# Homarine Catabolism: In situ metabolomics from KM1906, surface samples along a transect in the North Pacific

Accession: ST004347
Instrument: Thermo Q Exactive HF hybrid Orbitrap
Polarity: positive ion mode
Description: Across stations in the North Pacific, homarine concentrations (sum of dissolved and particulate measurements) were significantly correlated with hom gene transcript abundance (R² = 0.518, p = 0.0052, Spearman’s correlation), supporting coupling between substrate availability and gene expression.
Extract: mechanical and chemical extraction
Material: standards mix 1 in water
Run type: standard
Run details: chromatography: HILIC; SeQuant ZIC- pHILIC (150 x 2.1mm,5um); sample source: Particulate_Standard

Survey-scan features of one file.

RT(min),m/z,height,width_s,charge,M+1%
14.49,83.039,3.5e4,18,-,-
14.49,85.051,3.0e4,18,-,-
14.49,123.113,2.9e4,11,-,-
14.49,131.118,2.7e4,21,-,-
14.49,153.033,2.6e4,22,-,-
14.51,106.038,2.8e4,58,-,-
14.51,89.060,2.6e4,19,-,-
14.53,70.066,9.3e4,83,-,-
14.53,142.048,3.9e4,7,-,-
14.54,314.147,3.0e4,8,-,-
14.54,173.081,2.7e4,21,-,-
14.54,108.058,2.6e4,5,-,-
14.54,144.102,2.4e4,8,-,-
14.56,108.045,2.7e4,10,-,-
14.56,214.971,2.6e4,14,-,-
14.56,117.103,2.5e4,8,-,-
14.57,126.035,3.7e4,39,-,-
14.57,254.999,2.8e4,11,-,-
14.57,84.056,2.7e4,13,-,-
14.57,213.077,2.7e4,13,-,-
14.59,235.056,5.8e4,25,-,-
14.59,253.016,2.4e4,15,-,-
14.60,167.107,3.2e4,36,-,-
14.62,95.546,4.3e4,32,-,-
14.62,80.980,3.9e4,20,-,-
14.62,544.939,3.5e4,17,-,-
14.62,499.952,3.2e4,25,-,-
14.62,183.079,2.7e4,27,-,-
14.62,170.118,2.7e4,10,-,-
14.63,227.244,4.0e4,8,-,-
14.63,101.028,3.5e4,23,-,-
14.63,123.117,2.9e4,5,-,-
14.63,125.096,2.4e4,26,-,-
14.65,140.997,5.3e4,8,-,-
14.65,122.097,3.5e4,71,-,-
14.65,211.097,3.3e4,14,-,-
14.65,229.199,3.2e4,27,-,-
14.65,411.989,2.9e4,17,-,-
14.65,131.118,2.4e4,6,-,-
14.65,141.014,2.4e4,30,-,-
14.66,290.269,4.9e4,60,-,-
14.66,260.002,3.0e4,20,-,-
14.66,228.019,2.6e4,6,-,-
14.66,230.248,2.4e4,6,-,-
14.68,126.066,2.8e4,16,-,-
14.68,169.122,2.7e4,17,-,-
14.68,142.996,2.7e4,23,-,-
14.68,99.067,2.7e4,21,-,-
14.68,87.056,2.6e4,20,-,-
14.72,234.185,2.9e4,15,-,-
14.72,164.136,2.9e4,22,-,-
14.72,268.250,2.4e4,14,-,-
14.72,329.964,2.4e4,15,-,-
14.74,256.030,6.1e4,17,-,-
14.74,105.045,4.7e4,39,-,-
14.74,272.143,2.8e4,26,-,-
14.74,144.102,2.7e4,15,-,-
14.75,279.046,9.5e4,15,-,-
14.75,142.048,4.9e4,18,-,-
14.75,113.071,2.7e4,7,-,-
14.77,394.007,3.5e4,19,-,-
14.77,122.072,2.8e4,5,-,-
14.78,131.118,3.0e4,14,-,-
14.78,399.145,2.7e4,4,-,-
14.78,140.016,2.6e4,11,-,-
14.78,110.060,2.6e4,14,-,-
14.78,500.949,2.5e4,8,-,-
14.80,145.934,3.0e4,24,-,-
14.80,420.332,2.6e4,7,-,-
14.80,156.991,2.4e4,10,-,-
14.81,140.997,5.8e4,10,-,-
14.81,217.007,3.4e4,54,-,-
14.81,123.396,2.8e4,41,-,-
14.81,122.687,2.7e4,21,-,-
14.83,297.057,5.9e4,20,-,-
14.83,308.991,4.4e4,32,-,-
14.83,88.051,3.2e4,43,-,-
14.83,262.050,2.8e4,7,-,-
14.84,274.041,3.7e4,7,-,-
14.84,183.033,3.7e4,32,-,-
14.84,98.978,3.0e4,16,-,-
14.84,315.999,2.5e4,12,-,-
14.86,153.091,3.2e4,10,-,-
14.87,60.067,3.2e4,55,-,-
14.87,83.039,3.1e4,15,-,-
14.87,99.067,3.0e4,9,-,-
14.89,236.953,3.1e4,13,-,-
14.90,501.914,3.7e4,27,-,-
14.90,84.064,3.6e4,16,-,-
14.90,253.015,3.2e4,11,-,-
14.90,102.536,2.4e4,4,-,-
14.90,107.086,2.4e4,5,-,-
14.92,140.997,5.1e4,6,-,-
14.92,77.039,5.1e4,73,-,-
14.92,267.976,3.3e4,20,-,-
14.92,234.134,2.6e4,14,-,-
14.92,214.972,2.4e4,6,-,-
14.93,195.025,7.7e4,66,-,-
14.93,93.041,4.1e4,10,-,-
14.93,212.986,3.9e4,74,-,-
